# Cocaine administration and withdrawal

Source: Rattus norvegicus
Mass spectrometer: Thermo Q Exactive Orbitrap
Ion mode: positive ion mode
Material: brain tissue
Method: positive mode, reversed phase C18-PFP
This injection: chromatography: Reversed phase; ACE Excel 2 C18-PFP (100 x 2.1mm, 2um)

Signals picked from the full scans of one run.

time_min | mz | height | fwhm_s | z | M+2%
0.69 | 331.1 | 3.8e4 | 2 | - | -
0.69 | 174.2 | 3.8e4 | 4 | - | -
0.69 | 245.5 | 2.8e4 | 2 | - | -
0.69 | 226.1 | 2.7e4 | 3 | - | -
0.70 | 481.9 | 8.3e4 | 3 | - | -
0.70 | 352.8 | 8.1e4 | 2 | - | -
0.70 | 383.2 | 7.8e4 | 1 | 1 | -
0.70 | 187.2 | 7.8e4 | 6 | - | -
0.70 | 342.2 | 6.4e4 | 2 | - | -
0.70 | 201.2 | 6.2e4 | 9 | - | -
0.70 | 268.1 | 5.2e4 | 4 | - | -
0.70 | 344.9 | 4.5e4 | 2 | - | -
0.70 | 345.9 | 4.2e4 | 2 | - | -
0.70 | 257.0 | 3.6e4 | 3 | - | -
0.70 | 448.9 | 3.1e4 | 2 | - | -
0.70 | 299.3 | 2.8e4 | 3 | - | -
0.71 | 261.1 | 8.9e4 | 4 | - | -
0.71 | 159.1 | 8.5e4 | 3 | 1 | -
0.71 | 368.9 | 8.4e4 | 2 | 1 | -
0.71 | 247.1 | 7.8e4 | 4 | - | -
0.71 | 213.1 | 4.5e4 | 3 | - | -
0.71 | 376.7 | 4.0e4 | 2 | - | -
0.71 | 354.9 | 3.2e4 | 2 | - | -
0.71 | 399.6 | 2.7e4 | 3 | - | -
0.71 | 386.0 | 2.7e4 | 3 | - | -
0.71 | 235.2 | 2.5e4 | 4 | - | -
0.71 | 386.7 | 8.7e4 | 2 | 1 | 11
0.71 | 131.1 | 7.1e4 | 3 | - | -
0.71 | 432.6 | 4.4e4 | 2 | - | -
0.71 | 245.9 | 4.0e4 | 2 | - | -
0.71 | 393.4 | 3.6e4 | 2 | - | -
0.71 | 420.2 | 3.4e4 | 2 | - | -
0.72 | 173.1 | 1.0e5 | 3 | - | -
0.72 | 282.2 | 6.6e4 | 2 | - | -
0.72 | 602.8 | 5.6e4 | 2 | - | -
0.72 | 123.2 | 4.2e4 | 3 | - | -
0.72 | 455.0 | 4.0e4 | 2 | 1 | -
0.72 | 538.6 | 3.9e4 | 1 | 1 | -
0.72 | 880.5 | 3.9e4 | 2 | - | -
0.72 | 155.2 | 3.1e4 | 3 | - | -
0.72 | 555.6 | 2.9e4 | 1 | - | -
0.72 | 294.3 | 2.6e4 | 2 | - | -
0.72 | 394.0 | 2.5e4 | 3 | 1 | -
0.73 | 529.5 | 9.1e4 | 2 | - | -
0.73 | 402.9 | 7.5e4 | 2 | 1 | -
0.73 | 262.1 | 5.4e4 | 3 | - | -
0.73 | 522.9 | 4.7e4 | 3 | - | -
0.73 | 115.2 | 4.4e4 | 1 | - | -
0.73 | 490.0 | 4.3e4 | 2 | - | -
0.73 | 488.9 | 3.4e4 | 2 | - | -
0.73 | 500.9 | 3.3e4 | 2 | - | -
0.73 | 507.6 | 3.1e4 | 2 | - | -
0.73 | 295.5 | 2.8e4 | 4 | - | -
0.73 | 776.0 | 2.8e4 | 2 | - | -
0.73 | 666.7 | 9.2e4 | 2 | - | -
0.73 | 374.2 | 9.1e4 | 4 | 1 | -
0.73 | 514.9 | 8.7e4 | 2 | 1 | -
0.73 | 643.6 | 8.0e4 | 2 | 1 | -
0.73 | 266.2 | 4.7e4 | 4 | - | -
0.73 | 715.9 | 4.6e4 | 3 | 1 | 27
0.73 | 796.8 | 3.8e4 | 1 | - | -
0.73 | 648.8 | 3.4e4 | 1 | - | -
0.73 | 323.2 | 3.3e4 | 3 | - | -
0.73 | 511.9 | 3.3e4 | 2 | - | -
0.73 | 283.2 | 3.3e4 | 5 | - | -
0.73 | 200.2 | 3.2e4 | 9 | - | -
0.73 | 505.1 | 3.1e4 | 5 | - | -
0.74 | 698.9 | 9.4e4 | 2 | 1 | -
0.74 | 134.1 | 6.2e4 | 3 | - | -
0.74 | 785.9 | 3.9e4 | 2 | - | -
0.74 | 787.9 | 3.6e4 | 2 | 1 | -
0.75 | 219.0 | 9.5e4 | 2 | - | -
0.75 | 342.3 | 5.3e4 | 3 | - | -
0.75 | 563.3 | 3.7e4 | 5 | - | -
0.75 | 144.4 | 3.2e4 | 3 | - | -
0.75 | 660.7 | 3.1e4 | 7 | - | -
0.75 | 157.2 | 3.0e4 | 3 | - | -
0.75 | 373.1 | 2.6e4 | 4 | - | -
0.75 | 580.7 | 9.3e4 | 3 | 1 | -
0.75 | 715.1 | 3.4e4 | 2 | - | -
0.75 | 580.0 | 3.1e4 | 4 | - | -
0.75 | 564.0 | 2.9e4 | 3 | - | -
0.76 | 383.0 | 9.8e4 | 2 | - | -
0.76 | 661.6 | 3.9e4 | 3 | 1 | -
0.76 | 467.6 | 2.8e4 | 4 | - | -
0.76 | 620.0 | 4.2e4 | 2 | - | -
0.76 | 846.9 | 3.6e4 | 2 | - | -
0.76 | 417.0 | 3.0e4 | 3 | 1 | -
0.76 | 477.2 | 3.0e4 | 2 | - | -
0.77 | 725.5 | 5.2e4 | 3 | - | -
0.77 | 237.2 | 2.8e4 | 3 | - | -
0.77 | 742.8 | 2.8e4 | 2 | - | -
0.78 | 238.1 | 9.9e4 | 6 | - | -
0.78 | 112.1 | 5.6e4 | 8 | - | -
0.78 | 863.7 | 4.4e4 | 2 | - | -
0.78 | 276.2 | 4.3e4 | 4 | - | -
0.78 | 384.0 | 8.9e4 | 2 | - | -
0.78 | 152.3 | 4.5e4 | 8 | - | -
0.78 | 385.1 | 4.4e4 | 2 | - | -
0.78 | 220.1 | 3.3e4 | 3 | - | -
0.78 | 287.1 | 2.6e4 | 3 | - | -
0.79 | 235.2 | 9.8e4 | 3 | 1 | -
0.79 | 492.8 | 3.7e4 | 2 | 1 | -
0.79 | 225.2 | 2.8e4 | 2 | - | -
0.79 | 613.5 | 2.6e4 | 2 | - | -
0.79 | 251.2 | 2.5e4 | 4 | - | -
0.80 | 400.1 | 4.8e4 | 2 | - | -
0.80 | 311.2 | 4.5e4 | 2 | - | -
0.80 | 369.9 | 3.6e4 | 2 | - | -
0.80 | 333.2 | 2.9e4 | 3 | - | -
0.80 | 352.9 | 6.3e4 | 2 | 1 | -
0.80 | 315.0 | 4.9e4 | 2 | 1 | -
0.80 | 562.1 | 4.8e4 | 2 | - | -
0.80 | 492.2 | 4.5e4 | 3 | - | -
0.80 | 606.7 | 4.1e4 | 3 | 1 | -
0.80 | 137.2 | 3.3e4 | 12 | - | -
0.80 | 277.1 | 3.0e4 | 5 | - | -
0.80 | 606.1 | 2.9e4 | 4 | - | -
0.80 | 344.1 | 2.8e4 | 2 | - | -
0.80 | 470.8 | 2.5e4 | 2 | - | -
0.81 | 309.0 | 4.0e4 | 2 | - | -
0.81 | 501.6 | 3.7e4 | 3 | 1 | -
0.81 | 155.2 | 3.0e4 | 5 | - | -
0.81 | 776.8 | 2.9e4 | 2 | 1 | -
0.82 | 248.1 | 8.8e4 | 4 | - | -
0.82 | 757.9 | 6.0e4 | 1 | - | -
0.82 | 428.3 | 4.2e4 | 2 | - | -
0.82 | 774.4 | 3.9e4 | 2 | - | -
0.83 | 429.0 | 2.9e4 | 3 | - | -
0.83 | 678.8 | 6.9e4 | 1 | - | -
0.83 | 365.3 | 6.3e4 | 2 | 1 | -
0.83 | 325.1 | 5.8e4 | 3 | 1 | -
0.83 | 486.0 | 5.3e4 | 3 | - | -
0.83 | 991.0 | 5.2e4 | 3 | 1 | -
0.83 | 564.9 | 4.9e4 | 4 | 1 | 9
0.83 | 276.3 | 4.4e4 | 2 | - | -
0.83 | 577.5 | 3.5e4 | 2 | 1 | 21
0.84 | 504.0 | 7.5e4 | 3 | - | -
0.84 | 672.0 | 3.1e4 | 2 | 1 | -
0.84 | 557.9 | 3.0e4 | 2 | 1 | 11
0.85 | 602.9 | 6.3e4 | 3 | 1 | -
0.85 | 401.0 | 6.1e4 | 7 | - | -
0.85 | 306.1 | 6.0e4 | 2 | 1 | -
0.85 | 810.0 | 3.1e4 | 2 | 1 | -
0.85 | 269.1 | 2.6e4 | 2 | - | -
0.86 | 189.1 | 4.0e4 | 2 | - | -
0.87 | 123.1 | 1.1e5 | 2 | - | -
0.87 | 124.3 | 1.0e5 | 2 | - | -
0.87 | 212.2 | 5.5e4 | 3 | - | -
0.88 | 391.1 | 4.6e4 | 2 | 1 | -
0.88 | 196.1 | 3.4e4 | 4 | - | -
0.89 | 130.2 | 5.1e4 | 3 | - | -
0.89 | 351.2 | 4.9e4 | 3 | 1 | -
0.90 | 129.2 | 1.2e5 | 2 | - | -
0.90 | 351.3 | 3.3e4 | 7 | 1 | -
0.91 | 648.8 | 1.1e5 | 2 | 1 | 4
0.91 | 764.7 | 5.1e4 | 3 | 1 | -
0.91 | 693.6 | 3.0e4 | 3 | - | -
0.91 | 689.3 | 2.5e4 | 2 | - | -
0.92 | 267.2 | 1.1e5 | 2 | 1 | -
0.92 | 249.2 | 9.0e4 | 2 | 1 | -
0.94 | 212.1 | 5.3e4 | 3 | - | -
0.94 | 214.1 | 2.7e4 | 3 | - | -
0.94 | 89.3 | 2.6e4 | 13 | - | -
0.94 | 194.2 | 2.5e4 | 4 | - | -
0.94 | 136.2 | 1.0e5 | 2 | - | -
0.95 | 256.3 | 8.9e4 | 2 | - | -
0.95 | 180.1 | 8.2e4 | 11 | - | -
0.95 | 239.1 | 5.8e4 | 2 | - | -
0.95 | 159.2 | 3.0e4 | 22 | - | -
0.95 | 905.0 | 2.5e4 | 2 | 1 | -
0.95 | 100.2 | 2.5e4 | 11 | - | -
0.96 | 348.2 | 6.1e4 | 2 | 1 | -
0.96 | 141.2 | 5.8e4 | 3 | - | -
0.96 | 720.0 | 4.7e4 | 2 | 1 | -
0.96 | 416.2 | 2.7e4 | 4 | - | -
0.96 | 154.1 | 9.0e4 | 2 | - | -
0.96 | 207.1 | 6.5e4 | 2 | - | -
0.96 | 649.9 | 3.3e4 | 2 | - | -
0.96 | 456.0 | 2.7e4 | 2 | 1 | -
0.96 | 693.6 | 2.5e4 | 3 | - | -
0.97 | 262.0 | 8.3e4 | 5 | - | -
0.97 | 534.1 | 5.0e4 | 2 | - | -
0.97 | 320.2 | 2.7e4 | 4 | - | -
0.98 | 210.0 | 6.1e4 | 4 | - | -
0.99 | 648.7 | 9.1e4 | 4 | - | -
0.99 | 251.1 | 3.5e4 | 2 | - | -
0.99 | 686.9 | 3.2e4 | 3 | - | -
0.99 | 321.0 | 2.6e4 | 3 | - | -
0.99 | 234.2 | 8.5e4 | 2 | - | -
0.99 | 319.0 | 3.2e4 | 2 | - | -
0.99 | 648.2 | 2.7e4 | 5 | - | -
1.00 | 261.3 | 3.4e4 | 4 | - | -
1.00 | 286.0 | 2.9e4 | 2 | - | -
1.00 | 909.9 | 2.8e4 | 2 | - | -
1.00 | 263.1 | 2.7e4 | 4 | - | -
1.01 | 425.0 | 9.5e4 | 2 | 1 | 7
1.01 | 265.2 | 4.3e4 | 2 | - | -
1.01 | 112.2 | 3.4e4 | 2 | - | -
1.01 | 157.1 | 4.8e4 | 3 | - | -
